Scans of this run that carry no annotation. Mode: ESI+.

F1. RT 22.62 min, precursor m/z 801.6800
783.7477	11
782.7736	14
186.0123	4
185.0443	19
184.0605	100

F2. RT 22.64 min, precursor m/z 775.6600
757.7157	8
756.7344	16
186.0086	4
185.0463	19
184.0512	100

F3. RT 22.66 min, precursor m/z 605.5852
605.5907	5
588.6473	100
588.0126	14
586.5660	3
570.6464	71
569.7913	6
346.3609	55
345.3353	3
300.2412	3
299.2768	66

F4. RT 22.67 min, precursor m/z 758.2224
475.0054	8
429.0906	21
415.0384	62
359.0299	63
355.0716	50
344.9779	18
341.0194	69
326.9670	11
299.0630	84
285.0107	15
281.0522	100
239.0959	18
225.0440	31
221.0854	51
207.0332	8
167.0561	9
149.0455	65
147.0663	14

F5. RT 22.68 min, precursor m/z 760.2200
417.0363	48
415.0377	33
361.0273	41
359.0295	49
357.0690	30
355.0711	37
343.0170	45
342.0193	30
341.0189	58
301.0597	40
300.0632	31
299.0627	81
283.0492	42
282.0524	37
281.0519	100
225.0437	42
221.0851	59
149.0453	98

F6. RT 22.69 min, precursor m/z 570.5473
553.4861	9
552.6374	3
496.5909	8
328.3835	17
299.2923	39
283.2735	3
272.3387	100
271.3396	12
253.1158	3
225.2403	48
207.2591	4
163.1757	3
151.1539	4
149.1374	5
137.1772	5
135.1395	9
123.1114	5
121.1402	4

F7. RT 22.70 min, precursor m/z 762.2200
418.0359	29
417.0356	61
361.0272	56
357.0681	46
343.0164	64
342.0202	31
341.0184	32
301.0595	68
300.0631	43
299.0623	62
283.0489	76
282.0522	52
281.0516	72
225.0437	35
223.0814	30
221.0849	56
151.0421	33
149.0452	100

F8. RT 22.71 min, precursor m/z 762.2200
507.1281	100
506.1469	75
505.1604	96
504.1503	29
503.1510	14
433.1257	31
432.1302	28
431.1231	63
430.1628	23
357.0941	17
343.0292	15
301.0511	19
299.0798	16
285.0501	17
284.0821	24
283.0568	88
282.0800	42
281.0572	62

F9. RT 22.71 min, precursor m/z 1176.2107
1160.2054	19
1159.0098	3
1144.2959	19
1143.4009	6
1142.1522	100
1128.1595	88
1127.1073	9
1070.1873	9
1069.3346	4
1054.3049	9
1053.5476	4
1040.1975	72
1039.2450	19
966.1353	15
952.0587	12
951.1915	2
878.0766	7
877.1837	2

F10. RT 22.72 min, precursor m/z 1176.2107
1159.2782	16
1158.2424	4
1143.2031	16
1141.2062	100
1140.0710	6
1127.2706	64
1126.6444	14
1069.1849	10
1053.3379	15
1039.6948	3
1039.0908	74
965.1940	19
951.2547	7
891.1732	3
877.0517	4
817.1326	3

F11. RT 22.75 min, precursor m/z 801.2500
783.8083	3
782.7383	20
185.0265	15
184.0481	100

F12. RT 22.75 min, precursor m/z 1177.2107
1162.3590	8
1161.5599	7
1146.1495	7
1145.4458	3
1144.3025	100
1143.0869	3
1130.4154	50
1129.7034	17
1072.3561	8
1056.2295	12
1055.2974	3
1042.1163	48
1040.5728	6
968.2219	10
954.2054	7
908.3224	4
893.0188	4
793.0815	4

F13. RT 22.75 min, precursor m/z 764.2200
639.5900	100
419.0317	25
363.0238	20
362.0280	20
361.0287	29
345.0142	24
343.0157	28
303.0570	19
302.0597	20
301.0595	42
285.0460	22
284.0499	19
283.0492	55
282.0523	20
223.0805	20
221.0846	19
151.0419	35
149.0453	50

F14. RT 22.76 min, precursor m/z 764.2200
640.6734	33
639.7131	100
509.1206	41
508.1611	39
507.1579	77
506.1734	38
505.1423	26
434.1447	17
433.1359	40
432.1422	27
431.1316	24
359.1711	13
301.0809	17
285.0751	32
284.0646	30
283.0473	63
282.0802	20
281.0617	19

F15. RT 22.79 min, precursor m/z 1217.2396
1209.1559	7
1199.9653	8
1179.8059	7
1159.1349	5
1157.6830	8
1129.5664	11
922.3412	5
910.0195	24
900.6222	5
832.0567	7
822.7159	8
821.9862	10
818.7485	100
806.2357	9
799.8061	10
789.3369	6
773.8715	5
600.1154	5

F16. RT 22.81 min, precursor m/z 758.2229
475.0050	7
429.0900	20
415.0380	63
359.0295	58
355.0711	50
344.9776	17
341.0190	69
326.9666	11
299.0627	82
285.0104	15
281.0519	100
239.0957	18
225.0438	30
221.0851	50
207.0330	7
167.0559	10
149.0454	68
147.0661	14

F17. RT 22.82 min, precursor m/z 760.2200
417.0362	55
415.0368	38
361.0280	40
359.0292	51
357.0694	31
355.0711	38
343.0171	43
342.0188	27
341.0187	59
301.0596	43
300.0623	32
299.0627	92
283.0490	49
282.0523	40
281.0518	97
225.0437	40
221.0851	61
149.0453	100

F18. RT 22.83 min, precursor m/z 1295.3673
1266.2008	13
1261.2842	100
1260.4019	91
1023.3220	14
871.3693	24
821.9917	12
577.2921	13
505.0449	16
504.1485	26
503.3723	16
445.0526	12
431.2193	18
430.0291	34
429.0900	42
371.1178	14
356.2783	13
355.1118	32
281.0594	16

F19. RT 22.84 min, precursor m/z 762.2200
638.5866	100
417.0360	11
361.0285	14
357.0687	11
343.0170	15
301.0598	15
300.0638	8
299.0627	15
283.0492	19
282.0527	9
281.0520	15
225.0439	10
223.0821	9
221.0853	13
184.0736	12
151.0419	8
149.0453	21
146.9822	14

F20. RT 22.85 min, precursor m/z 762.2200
745.3705	3
638.6628	100
507.0853	22
506.1158	12
505.1469	19
504.2368	6
503.2177	3
433.1007	5
432.1755	6
431.2245	10
430.2471	4
357.0850	3
301.0690	5
285.0894	3
284.1412	6
283.1624	15
282.0983	8
281.0808	10

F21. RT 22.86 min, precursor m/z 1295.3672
1277.4326	9
1263.8403	15
1260.5012	100
1259.5237	71
1208.9364	8
1068.4967	8
902.8775	9
822.0317	10
818.7543	8
768.8055	8
578.3600	9
503.2075	17
430.2020	21
429.2762	39
355.0469	35
342.0633	9
341.3395	9
281.1489	16

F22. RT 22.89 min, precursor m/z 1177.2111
1162.4777	5
1161.3801	100
1160.4530	45
1145.2947	31
1144.4451	9
1143.2791	58
1142.5299	11
1129.2111	87
1128.5325	8
1119.9081	5
1100.6906	4
1089.1847	4
1070.6482	18
1055.3114	19
1041.1454	42
994.8248	5
967.2488	20
846.6318	4

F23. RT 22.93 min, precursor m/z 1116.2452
1100.2834	36
1099.3859	10
1084.3392	11
1082.3875	19
1068.3340	70
1010.3156	74
1009.3271	15
994.2981	100
993.5228	19
980.1995	19
954.8522	29
906.1691	20
792.8425	10
631.8621	24
630.6988	61
613.7822	12
612.6767	45
262.3033	23

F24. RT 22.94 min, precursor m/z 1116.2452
1099.4287	39
1098.7533	20
1083.4307	17
1081.3298	17
1080.2772	6
1067.3099	82
1066.1827	7
1009.2278	94
993.2045	100
979.2071	31
954.9437	24
905.1985	17
792.8262	7
630.7523	39
612.8402	40
429.1078	8
355.1374	7
262.3284	14

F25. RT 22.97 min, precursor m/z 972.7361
954.8078	100
914.8544	2
913.8376	2
912.6478	7
836.7783	2
810.7350	3
792.8277	4
648.6779	10
630.6665	54
612.6915	2
546.5569	5

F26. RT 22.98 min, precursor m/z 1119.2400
1102.1516	83
1101.0918	15
1086.2589	15
1084.1115	26
1070.3007	93
1069.4266	15
1012.3097	94
1011.3581	38
996.2358	100
995.3181	26
994.2195	12
982.1118	27
908.2784	17
632.6514	13
630.8628	12
614.7605	16
613.7146	15
431.1495	11

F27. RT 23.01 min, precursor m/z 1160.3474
1144.2722	12
1126.4070	64
1125.0428	23
1118.8197	22
1112.3152	100
1111.1824	40
1067.0476	19
932.7776	11
685.1536	13
652.3242	13
520.2207	13
504.2105	14
503.2324	17
445.1671	17
430.1259	20
429.1264	25
371.0800	20
355.0796	66

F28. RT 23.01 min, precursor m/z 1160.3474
1125.3838	20
1111.4302	70
1110.8260	52
1109.2418	8
1037.6708	9
998.9352	13
998.1974	16
983.5599	7
928.4502	10
810.7481	7
769.6670	11
577.1156	9
503.2617	31
429.1163	100
371.0921	11
355.1708	41
341.0683	14
280.9808	11

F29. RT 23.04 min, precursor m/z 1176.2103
1159.7714	29
1142.2516	30
1119.6329	28
1116.9738	100
1088.8207	54
1069.7820	34
1001.7858	36
976.7019	34
916.5547	46
898.8060	43
889.4930	42
845.2955	40
825.9459	36
814.8176	47
788.9221	32
751.7353	58
685.9274	22
644.9520	29

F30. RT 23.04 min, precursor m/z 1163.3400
1145.1467	58
1128.1844	26
1114.5070	100
1113.8871	82
1090.9310	30
1075.2921	27
1024.5219	19
992.9188	32
980.5638	20
923.0220	25
904.6768	24
892.0370	25
745.7952	22
532.2293	25
505.2339	20
430.9982	35
429.7185	20
357.2627	22

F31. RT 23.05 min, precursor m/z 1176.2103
1158.2983	100
1141.1974	45
1127.1925	57
1118.0354	42
1088.1377	87
1072.0979	55
1069.3574	61
1067.2104	32
1013.9827	59
1000.5473	39
994.9078	30
916.0546	29
859.6990	28
838.8138	54
836.8120	30
812.7714	32
798.3347	65
762.7723	28

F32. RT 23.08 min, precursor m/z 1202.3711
1186.2719	100
1185.1525	41
1159.6418	21
1145.0564	17
1115.7297	24
1041.1929	15
1019.8511	20
1003.9866	30
967.8517	15
896.9159	17
876.7927	13
836.8255	31
816.8759	17
815.8459	21
798.6907	18
754.6522	25
546.3259	16
399.4299	14

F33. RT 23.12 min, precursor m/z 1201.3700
1184.8317	28
1183.9154	91
1144.0793	85
1143.1414	59
1112.8035	36
1044.1779	32
927.7601	38
877.5129	28
875.8610	24
872.2242	100
839.7426	28
835.9100	25
822.9798	26
818.5887	42
817.7592	56
429.3430	52
352.6925	41
298.7686	35

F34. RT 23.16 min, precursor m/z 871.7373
854.7537	6
853.9181	20
853.1949	9
831.2347	4
826.9267	4
813.7093	38
812.6617	100
811.6855	24
753.7517	6
751.1917	5
689.7597	7
688.6343	86
597.5792	7
573.5922	7
558.6910	4
528.4434	5
524.4339	4
314.3253	4

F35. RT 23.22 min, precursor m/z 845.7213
798.1008	4
637.3671	4
630.6263	7
613.6149	7
612.6100	18
522.3284	6
521.8303	14
521.3331	13
520.8324	11
492.2960	5
491.7982	7
491.2960	6
426.2708	3
390.3745	5
264.2687	10
185.0780	10
184.0738	100
104.1072	13

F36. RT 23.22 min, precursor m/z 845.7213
837.2081	46
836.4195	100
827.8810	12
816.7370	16
816.0495	29
806.9707	7
754.0667	5
662.6498	6
631.6757	14
630.6514	31
607.4927	5
531.3994	6
530.7759	25
529.7501	10
522.0211	8
521.0973	5
460.4016	5
184.0302	9

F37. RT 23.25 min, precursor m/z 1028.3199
312.1001	2
311.0988	6
239.0767	17
238.0805	23
237.0798	100
223.0644	6
163.0612	4

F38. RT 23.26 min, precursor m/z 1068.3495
1053.3855	30
1052.2192	33
1051.3958	69
1033.6592	19
1013.7773	32
1012.7250	100
1011.8851	24
1009.3578	40
965.1815	27
956.0633	16
888.2772	28
856.2250	32
811.7378	20
786.7112	16
664.2930	16
645.2596	18
369.7273	19
221.1558	17

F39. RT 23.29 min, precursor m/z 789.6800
771.7992	10
770.7340	14
186.0410	4
185.0705	18
184.0892	100

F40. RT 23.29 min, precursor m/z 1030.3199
611.7697	2
424.4301	2
311.1001	4
241.0719	4
240.0792	5
239.0765	46
238.0804	39
237.0799	100
225.0586	3
224.0669	2
223.0648	8
207.0688	5
163.0602	3
149.0432	2

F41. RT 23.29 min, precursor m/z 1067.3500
1058.9528	31
1049.8885	65
1048.9685	75
1031.3293	27
1011.4914	100
1008.7126	85
1007.8928	60
1006.7343	51
999.6757	26
979.1819	53
967.2682	59
955.3994	57
936.5350	25
884.7496	32
879.4391	27
819.7251	29
613.4813	24
612.4177	47

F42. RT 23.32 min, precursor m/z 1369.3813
1353.4938	7
1352.2340	10
1335.1495	100
1333.8002	19
1317.8412	11
1298.2828	6
835.9222	6
579.2227	9
505.2020	14
504.2223	9
444.9371	7
431.1845	8
429.1155	52
371.2418	11
357.1270	10
356.1036	9
355.1649	15
340.9559	9

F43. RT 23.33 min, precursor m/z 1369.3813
1334.4304	94
1333.2839	74
1254.0563	19
1186.1460	16
1178.8882	21
1036.6390	16
835.9248	33
578.0720	15
577.0468	16
504.0214	26
503.0887	30
445.1390	23
430.1611	38
429.1511	100
428.4240	17
371.0184	25
356.1172	39
355.0847	46

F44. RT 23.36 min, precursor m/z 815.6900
797.7739	26
796.8389	3
186.0775	11
185.0417	27
184.0544	100

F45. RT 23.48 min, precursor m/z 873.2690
864.0305	9
856.6630	6
855.7861	29
854.7839	12
850.6882	5
843.8712	15
843.1666	13
835.6345	6
814.7037	47
813.6650	100
792.1359	6
711.6793	7
710.6201	16
690.6332	10
689.6218	18
655.8782	5
632.4042	7
589.3401	4

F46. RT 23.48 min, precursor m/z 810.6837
751.5825	34
750.5806	29
627.5901	80
626.5856	74
283.2640	3
278.2847	3
264.2694	5
262.2527	3
185.0785	3
184.0739	100
146.9822	18
124.9995	3

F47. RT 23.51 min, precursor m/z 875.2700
858.0203	44
856.6889	14
845.5313	40
840.8959	13
837.2550	13
816.8320	76
815.6891	100
801.7474	15
772.5574	12
692.5057	24
639.4678	16
637.4772	13
631.5001	22
618.6408	16
550.3006	11
527.8844	19
508.1998	13
381.1884	18

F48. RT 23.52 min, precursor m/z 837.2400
778.6093	100
777.5987	75
654.6172	71
653.6055	73
652.6009	11
359.0663	12
358.0691	29
357.0689	36
356.0719	21
355.0706	15
301.0597	9
283.0492	11
281.0522	9
223.0817	12
222.0856	9
221.0849	13
149.0453	10
146.9822	13

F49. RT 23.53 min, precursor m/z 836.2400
776.5964	34
652.6028	91
417.0358	27
359.0650	26
358.0682	38
357.0686	100
356.0716	54
355.0716	56
301.0598	34
299.0626	30
283.0490	35
282.0517	25
281.0514	36
225.0438	25
223.0818	29
222.0851	24
221.0848	56
149.0454	56

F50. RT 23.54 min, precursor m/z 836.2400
819.3651	7
777.6635	32
776.6478	69
507.0555	11
506.0729	10
505.1573	15
504.1934	6
432.1579	9
431.0903	14
430.1443	7
359.0439	26
358.0414	36
357.0584	100
356.0692	48
355.0587	44
282.9815	19
282.0168	13
281.0157	14

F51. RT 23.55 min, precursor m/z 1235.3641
1218.6235	8
1201.5393	21
1200.6971	14
1187.3184	100
1186.1395	20
1177.0704	9
1171.2666	8
835.6191	11
827.9760	12
764.7438	7
505.1777	8
504.0773	9
503.1705	11
431.1061	18
429.2579	17
357.0816	11
356.1396	10
355.0170	30

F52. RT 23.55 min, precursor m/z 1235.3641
1218.6047	15
1200.5670	25
1186.5079	100
1185.7826	57
1174.9789	23
1066.9313	12
889.6210	12
840.4034	21
834.4601	41
829.1142	13
828.0480	18
821.6896	28
504.1786	25
503.0187	53
429.1251	19
369.1451	15
356.3112	13
355.0634	31

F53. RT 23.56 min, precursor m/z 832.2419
429.0901	5
415.0380	23
400.9861	11
359.0295	20
355.0712	100
344.9775	8
341.0191	23
326.9665	5
299.0627	36
285.0105	21
281.0519	41
266.9996	8
239.0956	16
225.0438	16
221.0852	43
207.0328	5
149.0454	30
147.0661	6

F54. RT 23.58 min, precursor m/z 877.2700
859.8613	23
859.1490	31
841.6348	15
827.8903	13
826.7462	15
824.7128	20
818.6751	42
817.7241	100
816.7380	36
795.8552	14
789.3057	13
694.6362	17
693.6684	25
637.5223	37
577.6091	19
528.4631	17
185.0954	19
184.1478	94

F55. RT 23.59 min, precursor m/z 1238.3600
1218.4708	20
1203.1833	57
1201.0808	12
1189.2534	100
1187.7042	16
1180.0001	14
1153.7988	17
1081.9716	14
1074.9318	24
1066.1318	18
1027.2205	27
962.9535	12
935.7314	13
917.5536	48
832.3093	16
505.2294	22
356.2485	14
355.1793	27

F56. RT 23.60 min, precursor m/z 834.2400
417.0363	24
415.0382	19
359.0303	18
357.0686	64
356.0717	49
355.0711	100
341.0188	22
300.0636	17
299.0626	43
285.0097	28
282.0523	19
281.0517	50
239.0953	24
225.0433	23
223.0818	17
221.0850	64
184.0739	62
149.0453	60

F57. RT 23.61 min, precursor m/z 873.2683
863.7769	10
855.7758	38
838.5989	8
830.3478	16
814.7964	100
813.7545	80
812.8043	74
755.2030	9
749.2481	10
710.8697	19
629.3594	8
573.9788	12
572.0148	11
537.9007	10
515.4024	13
453.5073	10
309.2974	14
291.3322	10

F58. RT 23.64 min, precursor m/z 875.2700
857.9746	5
857.2042	3
849.9169	2
825.8804	5
816.7649	55
815.7663	100
815.0934	3
795.8894	6
750.8264	3
692.7661	3
601.6340	5
587.4357	2
542.4483	5
184.1752	4

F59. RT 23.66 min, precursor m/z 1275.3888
1258.8536	43
1244.5100	12
1237.6973	13
1223.3699	13
1215.8429	12
1188.1829	92
1134.1427	17
1114.2982	17
1113.4261	15
1099.7943	30
951.9574	10
925.1696	18
871.8403	19
849.8688	18
825.7946	22
824.9927	57
823.8135	100
429.1930	13

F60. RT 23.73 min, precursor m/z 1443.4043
1425.7723	7
1409.3616	65
1408.6768	100
1407.4723	16
1406.2623	8
1356.1836	8
823.6600	8
764.8722	8
504.2550	10
503.2876	11
431.2020	17
430.0648	13
429.0779	51
357.1732	15
356.1695	9
355.0790	34
340.9928	20
326.9954	14

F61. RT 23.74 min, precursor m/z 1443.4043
1411.9740	9
1408.6216	53
1407.9507	100
1406.6720	34
1402.5939	9
1392.2279	16
1391.3385	7
1387.2114	11
1234.5608	8
800.3483	9
504.1339	12
503.0775	26
430.0885	21
429.1566	56
371.1323	10
356.0695	12
355.1465	22
341.1039	19

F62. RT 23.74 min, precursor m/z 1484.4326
1466.3760	71
1436.0496	83
1394.6560	14
1372.1244	49
1360.2410	29
1333.3003	22
1227.7275	100
815.4780	35
641.7755	11

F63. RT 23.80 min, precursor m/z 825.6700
825.6783	25
766.6011	100
765.5990	31
642.6096	73
641.6064	32
640.6026	9
146.9824	8

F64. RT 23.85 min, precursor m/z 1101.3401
311.0989	5
281.0522	2
239.0766	14
238.0805	22
237.0798	100
225.0461	2
223.0644	8
207.0693	3
163.0612	4
149.0456	3

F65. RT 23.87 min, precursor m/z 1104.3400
313.0988	3
312.1010	3
311.0994	5
301.0615	2
241.0744	2
240.0790	5
239.0768	35
238.0807	41
237.0799	100
225.0430	4
224.0660	3
223.0639	9
208.0702	2
207.0701	4
163.0608	5

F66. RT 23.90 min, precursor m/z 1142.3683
1128.6991	28
1125.4308	100
1116.8708	27
1109.8622	25
1096.0107	59
1085.3188	83
1060.7682	35
991.8229	24
987.2653	50
928.3628	25
916.7089	24
908.1145	28
902.8654	35
901.9616	24
893.5453	38
833.5644	32
812.7804	27
445.2093	25

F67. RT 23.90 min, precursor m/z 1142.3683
1124.9941	64
1123.9194	82
1116.8792	29
1106.8376	54
1092.8396	27
1083.9720	79
1081.8359	39
1058.1619	56
1054.2181	100
1027.9225	50
975.4485	27
944.8583	32
874.8357	27
852.8476	34
851.5165	34
823.8193	39
754.6534	27
653.4533	55

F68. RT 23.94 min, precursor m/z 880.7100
862.8101	2
821.6946	11
820.7402	16
697.7686	2
696.8018	4
657.6722	3
593.5255	3
186.0702	5
185.0170	17
184.0590	100

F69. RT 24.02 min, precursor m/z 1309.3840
1275.2747	77
1261.4314	100
1260.7451	61
1259.5768	22
1087.6675	16
998.9512	16
884.6884	14
865.6260	15
595.0969	13
504.2750	20
503.2908	54
431.1435	18
430.1185	67
429.1511	57
369.1015	15
357.1598	19
356.1284	34
355.2304	25

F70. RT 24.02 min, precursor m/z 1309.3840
1276.4419	21
1274.3073	56
1260.2100	100
1259.2966	95
1258.3015	22
1244.1761	35
1224.3484	18
1223.4647	32
1221.3888	30
945.6425	27
836.7955	19
577.1794	26
504.1635	33
503.1087	79
430.1252	64
429.1140	74
356.2164	49
355.1182	62

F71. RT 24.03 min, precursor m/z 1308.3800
1275.9550	8
1274.6715	8
1273.4563	20
1259.4006	60
1258.7422	51
1257.6890	8
1248.0809	9
1220.0697	44
1187.3638	8
1086.2112	10
838.0125	9
577.1271	18
503.1869	38
429.1865	64
355.0620	100
341.0897	13
325.0259	8
281.1649	10

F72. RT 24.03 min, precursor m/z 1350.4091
1332.8555	84
1321.2661	47
1314.0436	36
1293.2009	46
1292.1721	100
1290.9968	44
1260.7524	30
1223.1711	35
1200.3990	33
1175.0493	66
1166.6238	36
1137.6277	43
1135.2924	32
1035.8967	54
1034.8716	34
576.8149	44
572.2281	32
335.1241	29

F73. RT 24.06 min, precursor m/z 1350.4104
1335.3633	43
1332.7175	85
1306.0901	87
1303.8719	58
1292.3010	56
1289.7133	47
1283.3555	50
1271.6907	57
1267.8607	51
1262.2856	100
1261.2522	57
1255.7765	45
1174.0796	52
1070.0186	37
978.1904	57
934.9863	39
922.2440	38
882.9199	57

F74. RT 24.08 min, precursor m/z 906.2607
429.0902	33
415.0382	20
400.9865	18
359.0297	68
355.0714	100
344.9780	8
341.0192	76
299.0628	40
285.0106	29
281.0520	46
267.0003	10
239.0958	25
225.0438	39
221.0853	67
207.0331	9
167.0559	7
149.0454	44
147.0662	9

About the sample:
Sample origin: Homo sapiens
Mass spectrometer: LTQ Velos ETD
Preparation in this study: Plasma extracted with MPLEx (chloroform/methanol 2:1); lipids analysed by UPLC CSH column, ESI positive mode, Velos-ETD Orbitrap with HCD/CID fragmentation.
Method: LC-MS/MS lipidomics, positive mode
Material: blood plasma
Data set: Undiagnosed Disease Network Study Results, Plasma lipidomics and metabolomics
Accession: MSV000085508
